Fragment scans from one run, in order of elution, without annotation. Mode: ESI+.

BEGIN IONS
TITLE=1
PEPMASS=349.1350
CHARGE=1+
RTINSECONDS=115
56.9840 270
98.9341 217
113.0610 58
116.9211 58
118.9770 159
137.0811 64
146.9380 999
148.9060 181
166.9530 68
226.0200 63
229.0020 305
259.0520 98
271.1461 134
273.1330 69
289.2191 70
305.0340 61
331.0810 107
331.9581 60
END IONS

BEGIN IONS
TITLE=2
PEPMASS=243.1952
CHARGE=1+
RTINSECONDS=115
56.9860 634
66.9950 230
70.9910 202
81.0950 376
86.1040 224
88.1131 205
95.0280 285
105.0750 377
109.1200 212
113.0840 999
123.0721 242
137.1581 222
143.0190 257
147.1360 211
159.0231 300
161.1250 291
202.0680 529
225.0801 676
END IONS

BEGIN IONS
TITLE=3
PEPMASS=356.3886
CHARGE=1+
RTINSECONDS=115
56.9171 433
70.9561 184
73.0680 660
74.1031 116
82.9840 130
85.0991 178
91.0461 657
92.0030 253
96.9790 99
108.0481 109
110.9320 90
160.9941 181
175.9690 95
249.2980 342
269.9840 92
284.7560 109
285.1000 195
285.9850 999
END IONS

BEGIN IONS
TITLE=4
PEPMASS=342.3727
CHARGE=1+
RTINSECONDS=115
54.9121 184
56.9691 470
68.9810 120
69.9350 83
72.9430 250
81.1100 114
83.1151 234
85.1121 427
86.0770 93
95.1210 86
99.0250 999
100.0500 553
129.0830 117
135.0890 210
148.9601 88
184.8090 88
306.1530 119
307.3121 112
END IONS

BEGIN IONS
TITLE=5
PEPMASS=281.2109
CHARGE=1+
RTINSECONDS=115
54.9211 123
56.9640 306
70.9950 126
73.0090 576
82.9890 109
85.0611 124
91.0820 366
95.0590 180
109.0861 241
123.1350 245
135.1620 144
149.0321 184
149.9351 116
150.9971 269
263.1850 229
264.7490 208
265.0831 293
266.9660 999
END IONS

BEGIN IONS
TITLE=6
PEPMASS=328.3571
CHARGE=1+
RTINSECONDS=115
56.9840 132
72.9911 85
91.0720 66
94.9460 73
99.0241 47
125.0771 46
136.9670 39
138.9710 34
153.0551 57
153.9290 53
191.1261 48
221.0370 799
225.0020 350
227.0920 79
233.2570 59
238.1710 37
239.0660 999
310.3161 44
END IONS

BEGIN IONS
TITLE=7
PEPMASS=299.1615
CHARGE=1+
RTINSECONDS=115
54.9541 404
57.0080 782
68.9800 255
71.0070 321
80.9400 274
83.1181 269
85.0490 366
95.0471 298
101.0770 302
109.1031 373
123.0460 239
151.0291 209
226.9270 463
229.0300 354
252.9530 234
280.8270 694
281.1990 999
282.9690 903
END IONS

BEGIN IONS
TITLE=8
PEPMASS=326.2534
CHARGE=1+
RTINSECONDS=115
57.0110 375
58.9580 999
69.0350 79
69.9221 69
71.0720 154
83.0340 63
85.0261 188
86.0660 178
89.0021 177
95.0231 137
99.9561 87
117.0390 168
121.1101 210
142.0620 70
164.8831 112
175.1451 82
183.1641 382
279.8890 75
END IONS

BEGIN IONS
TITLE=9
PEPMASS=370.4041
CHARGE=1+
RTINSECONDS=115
56.9430 90
72.9290 74
91.0010 82
93.1001 37
99.1040 36
142.0910 46
149.0070 807
150.0240 467
150.9670 76
167.0320 696
168.0051 333
225.9700 45
280.9200 63
282.0240 296
284.0190 74
299.1480 319
299.9901 999
328.0790 100
END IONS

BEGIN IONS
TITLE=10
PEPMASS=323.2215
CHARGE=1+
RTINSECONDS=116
56.9690 616
58.8990 944
82.9681 561
98.9460 999
107.0531 415
108.9760 538
120.9680 622
129.9420 400
139.0220 439
149.0861 451
161.0820 539
181.0880 435
191.2461 414
205.0381 326
212.8751 829
245.2841 362
249.0580 351
259.1190 382
END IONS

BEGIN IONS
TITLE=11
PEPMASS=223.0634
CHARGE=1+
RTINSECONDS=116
54.9240 999
68.9990 34
79.0680 121
81.0770 367
105.0140 290
147.0840 54
END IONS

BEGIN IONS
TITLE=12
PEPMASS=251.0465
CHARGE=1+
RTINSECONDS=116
57.0180 491
58.9530 999
96.1001 105
99.0040 399
100.9171 280
120.0760 115
121.1210 122
132.1220 93
150.1560 165
153.9620 125
172.8180 121
193.2041 123
196.1661 410
210.9340 174
224.1670 381
228.8570 145
229.8400 98
235.2280 582
END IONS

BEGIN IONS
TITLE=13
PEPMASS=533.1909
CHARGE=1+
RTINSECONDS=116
133.0271 326
149.0150 497
150.1180 315
151.0531 377
166.9111 510
220.9141 790
223.0551 434
225.0391 825
227.0311 774
239.1430 844
240.0231 612
241.0740 999
279.7101 396
300.9330 417
301.2440 658
315.0581 423
371.2841 315
379.2931 361
END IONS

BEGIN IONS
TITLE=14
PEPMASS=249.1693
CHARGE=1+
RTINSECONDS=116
56.9491 440
58.9640 269
80.9600 220
86.0000 276
105.0820 130
118.0931 753
119.0650 143
120.9360 141
123.0250 232
133.0491 161
136.9790 191
145.1620 157
146.9881 173
149.1540 207
160.1830 178
161.1260 951
175.0170 143
193.1610 999
END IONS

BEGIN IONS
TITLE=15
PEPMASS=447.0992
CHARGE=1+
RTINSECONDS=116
56.9610 223
71.0500 231
72.9820 221
75.0270 129
85.0321 321
91.0870 189
92.9711 66
99.0670 809
99.9161 250
149.0410 999
166.8870 209
169.0820 98
222.9730 72
226.1091 67
342.9871 145
359.0131 171
360.0010 79
360.9400 890
END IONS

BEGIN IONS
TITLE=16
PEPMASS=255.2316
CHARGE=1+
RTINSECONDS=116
54.9990 268
56.9911 999
71.0350 268
83.0910 390
95.0750 220
97.1131 282
99.1330 295
107.1451 186
108.0861 768
121.0611 282
122.0311 280
136.0580 547
142.1111 248
147.0431 182
173.1130 207
183.1520 301
211.1490 210
229.0540 196
END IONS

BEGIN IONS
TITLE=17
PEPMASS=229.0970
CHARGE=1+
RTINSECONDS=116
54.9390 75
69.0991 174
83.1040 32
88.0390 79
100.0611 999
108.0220 114
114.0210 144
115.0810 72
141.9491 37
END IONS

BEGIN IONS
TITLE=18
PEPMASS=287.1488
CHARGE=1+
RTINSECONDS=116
56.9550 106
70.9880 77
72.9550 167
81.1090 142
83.0530 72
99.0291 999
111.0540 238
117.0691 166
144.8550 70
160.8491 98
161.9460 139
163.0560 94
171.0780 98
175.0891 100
213.2220 100
214.9990 129
228.9400 80
246.2050 82
END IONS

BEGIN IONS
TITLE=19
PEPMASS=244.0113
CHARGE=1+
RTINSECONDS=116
54.9840 43
56.9611 40
69.0500 442
72.9601 103
83.1101 77
97.0161 99
111.1250 71
113.9070 46
115.0520 999
123.0080 51
129.1040 40
146.9470 46
160.8781 39
161.9591 257
163.9991 56
169.0560 70
217.9111 92
228.2201 38
END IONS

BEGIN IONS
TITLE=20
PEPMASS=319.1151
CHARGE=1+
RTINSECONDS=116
55.0001 105
74.9200 86
95.0071 79
98.9291 999
109.0940 144
113.0201 172
121.0340 163
139.0980 75
156.9410 82
165.0941 74
206.9671 65
215.1000 108
221.9750 56
223.2851 60
225.0500 188
259.1830 116
273.3441 63
301.0340 78
END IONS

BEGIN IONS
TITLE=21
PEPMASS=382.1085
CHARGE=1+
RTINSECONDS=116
59.0060 114
87.1180 141
88.0960 43
130.9860 40
159.9950 40
163.8110 51
164.1240 251
172.0990 32
196.8670 166
197.2170 85
210.1241 43
212.0120 40
241.0491 999
245.7750 48
259.0200 257
296.9430 45
328.0720 35
353.8840 38
END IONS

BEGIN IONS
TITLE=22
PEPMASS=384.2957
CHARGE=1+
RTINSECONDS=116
56.9690 539
59.0030 999
70.8910 125
101.0310 222
107.0181 113
111.0660 175
116.9111 176
142.0510 146
164.9581 118
174.9101 102
192.9980 122
197.1180 130
239.0471 166
242.8870 205
247.7860 126
260.9790 193
335.1541 146
367.2551 131
END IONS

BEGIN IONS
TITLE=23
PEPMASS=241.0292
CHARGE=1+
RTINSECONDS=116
54.9830 183
56.9600 166
70.9761 123
85.9901 674
87.9501 255
97.1060 197
114.0430 226
126.0511 365
140.0030 115
157.8760 999
159.8720 424
162.7980 120
176.0040 562
197.9020 155
214.1631 238
215.7950 175
216.1320 687
223.9680 190
END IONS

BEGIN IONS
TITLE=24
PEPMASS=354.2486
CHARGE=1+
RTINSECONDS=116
58.9510 550
86.9820 999
88.0120 101
99.1200 63
99.9170 159
101.0690 213
103.1421 245
105.9001 53
116.9351 135
119.0040 54
141.9741 54
227.9610 67
229.8921 106
248.7450 52
262.7760 76
290.2020 60
335.7650 133
336.1800 78
END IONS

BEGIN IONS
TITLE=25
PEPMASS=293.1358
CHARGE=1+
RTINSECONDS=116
56.9981 97
58.9661 191
70.9210 42
80.9410 37
95.1200 55
101.0490 999
109.0111 32
121.0070 54
122.9570 72
124.9970 49
137.1501 46
148.9220 130
173.0301 41
219.1471 61
229.0820 34
233.0411 77
237.1880 63
275.1160 66
END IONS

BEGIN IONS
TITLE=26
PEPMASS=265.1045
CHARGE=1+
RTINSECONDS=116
56.9880 999
58.9340 304
69.0520 339
70.9950 361
81.0491 558
83.0950 301
94.9931 662
98.9380 311
109.0550 438
134.9670 351
145.1130 411
148.9111 429
165.0810 345
173.1160 286
176.9431 832
205.2480 421
229.2140 525
247.0641 340
END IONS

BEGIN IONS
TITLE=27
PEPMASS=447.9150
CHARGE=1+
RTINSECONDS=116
72.8841 107
91.0170 169
99.0450 999
148.9291 202
208.9261 335
210.8730 301
320.6790 130
321.1460 124
328.1660 144
337.8400 138
343.9270 118
359.1040 150
359.9771 150
360.9810 247
361.7021 159
362.0421 408
430.0831 154
430.8370 293
END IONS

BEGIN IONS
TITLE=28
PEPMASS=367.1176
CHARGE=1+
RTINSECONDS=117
56.9530 174
58.9330 486
84.8850 322
121.0001 92
148.9381 124
180.9140 98
209.0561 104
211.1841 121
226.0290 447
227.2560 105
243.2490 100
243.8300 999
244.1601 559
279.0620 86
289.0181 96
331.3790 106
348.9260 134
349.3330 234
END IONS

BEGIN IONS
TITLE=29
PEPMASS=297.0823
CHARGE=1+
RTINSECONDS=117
54.9511 268
57.0010 197
71.0610 224
73.0310 265
80.9731 210
91.0510 655
92.0170 194
92.9791 212
95.0690 178
98.9810 265
218.0120 152
225.9881 616
227.0230 357
228.0540 999
254.0830 154
280.0811 185
282.1200 519
284.1241 259
END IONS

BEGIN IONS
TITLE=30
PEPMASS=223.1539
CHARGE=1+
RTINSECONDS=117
73.0320 147
75.0610 74
91.0291 125
93.0600 49
121.0220 38
148.9301 999
177.0510 58
208.9820 59
END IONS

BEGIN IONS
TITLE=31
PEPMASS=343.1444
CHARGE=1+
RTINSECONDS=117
56.9110 195
67.0360 101
73.0061 650
75.0070 166
83.0310 145
91.0800 642
93.0530 124
99.0451 134
101.1030 108
105.0460 787
125.0160 239
163.0661 999
201.9970 284
220.0980 472
240.2150 200
240.8371 117
325.3880 106
326.8660 190
END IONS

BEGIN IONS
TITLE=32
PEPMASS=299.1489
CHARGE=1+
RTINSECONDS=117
44.9560 142
54.9260 230
56.8960 382
69.0210 159
81.0140 128
83.1160 192
85.0740 162
90.9620 146
95.0810 158
99.1010 155
108.9300 161
135.1210 153
163.0670 191
199.0700 153
228.9110 180
281.0690 999
283.1310 507
285.0670 218
END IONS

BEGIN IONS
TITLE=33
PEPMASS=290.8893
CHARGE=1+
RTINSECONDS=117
56.9610 330
58.9770 327
81.0320 150
95.0310 266
101.0221 178
104.9821 250
109.0900 205
121.0040 999
122.8771 199
131.0950 148
134.9950 227
147.1831 239
148.9870 232
152.9690 157
167.0910 170
197.1231 447
219.1161 256
273.1520 454
END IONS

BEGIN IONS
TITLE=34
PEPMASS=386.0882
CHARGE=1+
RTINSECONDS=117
72.9850 194
74.0270 125
91.0311 258
100.1240 95
148.9780 177
166.9561 200
221.0080 312
221.9951 365
225.0560 966
226.1151 999
227.1080 121
228.0221 91
239.0110 363
240.0451 490
296.0830 284
298.8710 114
300.0100 305
326.9801 123
END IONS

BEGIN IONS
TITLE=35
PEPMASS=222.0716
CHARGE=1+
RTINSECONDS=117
56.9761 71
58.9280 38
72.9991 999
73.9371 537
86.9790 113
90.9970 897
92.0700 468
95.1340 119
96.1041 109
138.0651 71
143.0470 46
143.9620 62
161.9870 39
166.0570 42
175.9391 47
194.1081 43
204.0681 427
208.1071 82
END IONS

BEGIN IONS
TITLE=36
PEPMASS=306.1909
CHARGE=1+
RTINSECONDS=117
56.9860 52
73.0690 189
85.0121 75
88.0400 262
99.0300 999
107.1070 59
111.1250 91
113.0951 78
147.1650 141
149.1381 54
154.0590 74
156.9330 82
165.0400 171
175.1891 111
201.0731 58
246.1790 80
260.1420 58
288.2390 255
END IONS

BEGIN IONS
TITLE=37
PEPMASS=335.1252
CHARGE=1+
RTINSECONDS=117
70.9761 424
101.0430 379
109.0930 489
121.0510 999
146.9600 376
151.0731 922
194.9930 662
207.1790 468
209.1430 457
210.1900 492
225.1600 550
247.0070 509
248.2100 793
265.8580 714
275.9220 427
291.0600 513
300.2990 552
318.0110 829
END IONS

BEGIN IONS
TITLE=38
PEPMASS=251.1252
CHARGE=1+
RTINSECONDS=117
57.0080 115
58.9860 999
95.0471 96
99.0340 248
104.9601 47
111.0670 39
120.0340 75
133.1361 36
149.0210 253
152.9621 56
163.0610 34
175.1770 31
233.0201 139
END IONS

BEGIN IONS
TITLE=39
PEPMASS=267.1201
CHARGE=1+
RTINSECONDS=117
54.9150 312
57.0080 999
69.0740 401
81.0810 318
84.9000 345
89.0600 238
95.0620 568
97.0740 333
99.0411 791
109.0670 546
121.0810 298
123.0140 491
137.1050 240
149.1540 244
207.0510 315
212.9530 225
243.9560 383
249.1210 455
END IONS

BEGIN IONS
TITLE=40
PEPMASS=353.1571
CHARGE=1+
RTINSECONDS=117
71.0111 205
83.0870 249
84.8800 231
90.9590 237
95.0810 239
98.9190 999
100.0920 481
114.9791 362
123.0770 263
125.0550 294
176.8110 221
196.9130 203
223.1340 214
230.0441 312
284.8560 227
295.1320 472
302.8510 218
334.9850 217
END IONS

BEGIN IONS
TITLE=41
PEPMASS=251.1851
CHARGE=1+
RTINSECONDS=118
56.9360 327
58.9621 999
59.9691 438
98.9780 160
101.1350 249
115.8380 99
120.1080 105
121.0281 230
149.1280 100
149.8850 194
151.9931 197
163.0230 117
192.9770 289
195.9240 158
224.1030 103
234.0481 232
234.8710 218
235.2560 306
END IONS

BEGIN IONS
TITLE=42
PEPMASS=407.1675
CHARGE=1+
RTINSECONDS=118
55.9930 416
71.0700 389
84.9861 406
85.9450 296
88.0420 580
91.0091 306
99.0820 363
100.9140 378
124.9850 385
167.1070 778
210.1091 334
275.9751 376
279.1090 999
306.2600 326
308.2531 392
355.3890 401
390.0790 727
391.3940 306
END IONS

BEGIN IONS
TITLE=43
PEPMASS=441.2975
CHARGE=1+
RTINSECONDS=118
99.0400 999
315.1270 33
352.1650 350
END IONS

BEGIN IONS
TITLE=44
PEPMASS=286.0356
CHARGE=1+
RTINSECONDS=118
57.0031 957
71.0261 267
88.0200 293
99.1060 539
111.0250 491
114.0041 250
137.0330 247
144.9760 999
153.0181 471
160.8660 546
162.9290 971
176.1271 292
217.0260 745
218.8150 848
219.2070 270
244.8540 514
262.8950 351
269.8190 417
END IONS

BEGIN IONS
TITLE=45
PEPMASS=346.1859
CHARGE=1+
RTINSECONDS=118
95.0570 179
97.0210 154
99.0890 999
107.9770 638
123.1330 159
176.9331 237
185.0530 134
194.8110 189
205.0151 223
213.9611 136
244.2711 146
245.9761 248
253.7910 187
269.0220 166
290.2080 180
292.0280 128
300.1261 305
310.0710 154
END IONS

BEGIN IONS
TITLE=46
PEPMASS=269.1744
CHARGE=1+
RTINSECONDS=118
54.9460 283
57.0390 106
69.0410 57
81.0260 45
83.0780 54
85.0920 50
97.0941 32
99.0171 999
111.1100 51
END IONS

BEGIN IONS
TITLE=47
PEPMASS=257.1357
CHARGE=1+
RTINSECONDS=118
54.9130 138
57.0060 371
66.9900 131
68.9300 185
70.9821 231
81.1000 169
91.0500 142
97.1120 241
103.0670 157
108.0971 999
109.0860 151
121.9611 139
136.0290 762
142.0570 303
160.9030 228
183.0620 214
210.9650 149
239.0940 163
END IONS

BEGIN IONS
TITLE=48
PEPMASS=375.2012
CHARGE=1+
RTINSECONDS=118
72.9430 193
90.9711 536
95.0080 217
99.0100 999
108.0891 220
173.0961 265
202.9140 177
217.1331 215
235.1090 164
240.1231 385
254.2880 249
286.8081 393
288.0681 165
302.2270 258
321.0670 196
328.9190 219
357.2380 397
359.1341 182
END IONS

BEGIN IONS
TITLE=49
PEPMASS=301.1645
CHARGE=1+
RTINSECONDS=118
70.8900 195
95.0930 259
109.0940 239
113.1390 319
123.0390 261
125.9290 337
173.0061 405
187.1871 257
201.0860 206
210.9880 285
213.0420 321
215.0650 448
216.0530 163
242.0020 999
255.1720 306
260.0970 210
282.8720 357
283.2410 158
END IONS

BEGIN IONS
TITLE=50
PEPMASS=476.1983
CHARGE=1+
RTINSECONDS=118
149.0270 446
167.0220 508
169.0010 528
221.2111 342
226.0630 411
226.8890 669
239.1150 421
240.0910 491
241.0640 381
241.9920 532
295.9390 463
297.0850 505
298.1170 639
301.1000 415
302.0710 999
357.9891 555
371.2281 348
372.1180 960
END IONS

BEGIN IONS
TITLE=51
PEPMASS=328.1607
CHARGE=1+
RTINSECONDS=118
57.0310 101
72.9780 66
85.0680 63
91.0320 75
99.0820 221
152.9801 41
221.1111 762
224.9870 290
227.0021 55
229.0961 47
229.9990 74
233.0100 43
233.7780 45
234.1560 56
239.1260 999
250.9010 33
274.0030 38
283.2241 40
END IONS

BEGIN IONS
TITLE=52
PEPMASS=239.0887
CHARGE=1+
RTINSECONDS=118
56.9720 311
58.9591 172
73.0180 232
81.0540 149
89.0830 588
91.0070 874
95.0841 222
97.0381 158
105.0270 539
109.0750 170
119.0960 146
123.1150 303
133.0251 164
137.0981 134
150.9350 152
163.1270 241
179.1300 201
221.0440 999
END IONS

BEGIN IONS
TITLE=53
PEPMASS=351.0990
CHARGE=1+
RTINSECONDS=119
101.0811 999
102.1030 171
123.0381 128
137.1300 135
146.9340 202
171.1640 158
202.0951 162
204.9400 124
214.1500 171
219.1510 170
228.2680 216
229.1660 147
230.9660 298
236.8440 156
272.9690 127
278.8281 122
292.9631 124
333.2511 406
END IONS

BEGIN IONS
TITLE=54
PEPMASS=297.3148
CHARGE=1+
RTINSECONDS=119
56.9651 257
69.0031 102
71.0571 112
72.9740 199
81.0221 119
83.0721 86
90.9680 259
93.1150 67
95.0190 65
97.0810 103
111.1191 95
224.9650 271
226.0980 199
227.0000 999
266.9651 65
279.0930 92
280.8620 67
283.0270 156
END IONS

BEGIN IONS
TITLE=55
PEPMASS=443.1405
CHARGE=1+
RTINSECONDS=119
56.9151 51
71.1040 118
121.0760 53
139.1021 121
185.1221 263
203.1120 999
END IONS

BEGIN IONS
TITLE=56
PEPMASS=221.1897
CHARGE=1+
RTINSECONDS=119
57.0341 32
72.9441 946
75.0140 35
77.0440 50
91.0500 999
93.0090 38
95.0650 277
105.0400 82
137.0630 40
142.9440 77
161.0040 62
175.0950 37
179.1281 36
193.1150 33
203.2060 32
206.9760 31
END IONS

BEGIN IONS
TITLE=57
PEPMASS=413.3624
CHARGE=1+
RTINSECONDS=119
56.9311 375
71.0881 760
85.1070 535
87.0750 367
99.0020 237
100.9650 332
111.1131 889
114.1360 252
129.0100 306
137.1030 238
146.8890 358
171.0611 450
188.8311 274
189.2200 268
200.1741 298
213.0850 302
301.0240 999
395.0941 364
END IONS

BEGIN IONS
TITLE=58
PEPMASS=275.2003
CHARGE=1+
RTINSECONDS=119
54.9070 247
56.9211 340
81.0910 252
85.0301 304
95.1010 295
97.0710 267
104.8480 419
109.1390 239
121.0380 269
128.9861 265
133.0241 233
149.0580 364
161.0610 308
186.9751 457
199.2131 350
201.0521 268
216.7531 230
257.0430 999
END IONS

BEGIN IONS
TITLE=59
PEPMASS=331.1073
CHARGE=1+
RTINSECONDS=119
54.9120 50
73.0280 41
90.9630 66
95.0471 40
99.0810 999
108.0640 276
109.0300 34
149.0101 48
155.0620 32
174.9780 45
177.1240 46
185.1151 44
228.9280 50
237.9340 32
241.1560 32
271.1750 38
312.9500 35
END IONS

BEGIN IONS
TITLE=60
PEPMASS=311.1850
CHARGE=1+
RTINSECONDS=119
56.9211 58
59.0560 39
69.0840 41
72.9811 189
91.0330 159
221.0780 659
224.9880 380
227.0240 61
238.9650 999
END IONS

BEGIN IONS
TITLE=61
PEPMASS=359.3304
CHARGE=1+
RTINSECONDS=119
99.0040 999
100.0490 353
226.0250 30
270.1640 121
END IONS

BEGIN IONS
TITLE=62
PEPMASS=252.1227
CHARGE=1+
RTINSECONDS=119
56.9960 136
58.9380 419
59.9911 203
99.0561 52
101.1091 175
148.8760 53
149.9241 128
152.0971 53
153.9850 58
170.0141 58
176.1171 57
192.9411 55
195.9740 141
223.9210 61
224.8470 62
229.0341 95
235.1920 311
252.1240 999
END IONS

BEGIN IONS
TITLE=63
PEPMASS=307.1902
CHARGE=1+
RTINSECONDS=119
56.9950 78
58.9181 96
83.0720 83
90.9210 94
95.0540 111
99.1230 187
100.0741 86
109.1090 83
121.0160 999
123.0360 68
134.9880 72
148.9030 64
161.0181 82
163.0141 59
213.0910 372
229.1860 75
271.1770 78
289.1720 94
END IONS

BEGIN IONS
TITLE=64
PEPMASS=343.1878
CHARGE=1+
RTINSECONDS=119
56.9250 167
68.9840 92
73.0770 440
91.0170 606
99.0220 127
100.9930 119
105.0340 365
145.0340 95
157.1140 106
163.0081 999
171.1130 123
202.1680 432
202.8621 114
220.0510 521
274.9420 97
283.1080 99
325.0591 194
326.9420 198
END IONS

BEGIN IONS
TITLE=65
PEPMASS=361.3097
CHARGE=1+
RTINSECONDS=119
56.9701 190
70.9190 147
98.9811 365
99.9121 165
111.0970 247
121.0201 251
129.0671 958
139.0720 220
142.1680 283
162.9031 218
163.9930 338
185.0150 999
197.0091 263
209.0650 142
277.0920 181
303.0240 161
315.6631 146
343.2890 414
END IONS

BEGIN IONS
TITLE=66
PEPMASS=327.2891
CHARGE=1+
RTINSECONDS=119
56.9340 94
59.0310 52
66.9820 32
95.0210 86
98.9850 999
109.0640 48
121.0150 54
123.1170 32
137.0401 43
152.0100 34
152.9740 151
171.0261 62
175.0130 122
215.0810 38
228.8500 37
233.0220 256
251.0730 74
309.2761 46
END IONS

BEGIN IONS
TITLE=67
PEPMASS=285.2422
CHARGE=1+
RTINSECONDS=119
54.9460 204
57.0170 846
62.9190 227
68.9820 212
81.0290 193
85.1140 201
88.1080 407
88.9940 204
98.9650 999
125.0221 253
141.9221 380
143.0210 620
144.1210 610
159.8640 426
216.1490 189
268.7810 241
269.1400 211
270.8661 182
END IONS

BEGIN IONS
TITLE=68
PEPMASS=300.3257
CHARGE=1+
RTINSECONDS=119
54.9040 185
56.9670 999
70.9821 180
83.1170 236
89.1270 203
111.1140 202
114.0870 187
123.1420 284
132.9640 202
158.9960 154
165.1641 197
181.1070 166
191.1290 145
215.0300 141
264.1360 225
282.0570 336
284.0800 455
286.0550 161
END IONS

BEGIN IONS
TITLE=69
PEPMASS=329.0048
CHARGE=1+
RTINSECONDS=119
57.0290 92
81.1050 61
82.9720 71
91.0090 999
98.8951 373
133.0140 74
148.8880 499
176.9500 113
195.2410 52
205.1431 72
221.0570 71
222.8961 94
227.1711 62
241.0180 265
249.2090 78
267.2710 122
277.2411 107
311.9770 65
END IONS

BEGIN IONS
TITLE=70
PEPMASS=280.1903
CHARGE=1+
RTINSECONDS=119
57.0200 178
57.9450 67
58.9500 36
59.9860 53
87.0710 42
101.1300 123
149.0040 999
149.9491 779
207.0480 54
218.1910 32
234.0280 52
261.8771 37
END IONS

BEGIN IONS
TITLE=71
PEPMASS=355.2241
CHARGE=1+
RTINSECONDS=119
56.9710 44
66.9081 42
73.0120 756
75.0620 42
91.0720 726
97.0970 35
113.0401 56
120.9890 34
198.9010 71
268.9350 172
284.9250 999
337.3200 32
END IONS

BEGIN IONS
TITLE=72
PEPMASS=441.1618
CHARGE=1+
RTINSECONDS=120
98.9810 999
351.9060 182
352.2420 164
END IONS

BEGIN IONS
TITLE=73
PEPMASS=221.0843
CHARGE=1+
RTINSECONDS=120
57.0000 42
73.0480 140
74.9660 57
91.0150 118
93.0901 63
95.0620 40
106.9650 31
121.0981 45
148.9991 999
163.1070 35
177.0440 47
205.1120 34
208.9521 85
END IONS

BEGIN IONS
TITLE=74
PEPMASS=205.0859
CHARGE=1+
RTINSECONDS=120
42.9020 258
81.0321 274
99.9980 999
106.9870 258
119.0401 281
123.9011 287
125.0260 273
131.9791 256
132.9940 212
134.0610 206
134.9870 368
147.9051 289
149.0720 485
150.0260 706
159.9340 281
163.9671 475
164.9680 411
177.9840 212
END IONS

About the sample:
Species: Homo sapiens
Acquired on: Orbitrap Eclipse
Sample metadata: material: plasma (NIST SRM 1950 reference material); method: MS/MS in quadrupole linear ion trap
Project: Maximizing MS/MS Acquisition for Lipidomics Using Capillary Separation and Orbitrap Tribrid Mass Spectrometer
Keywords: lipidomics, nanoLC, tribrid instrument
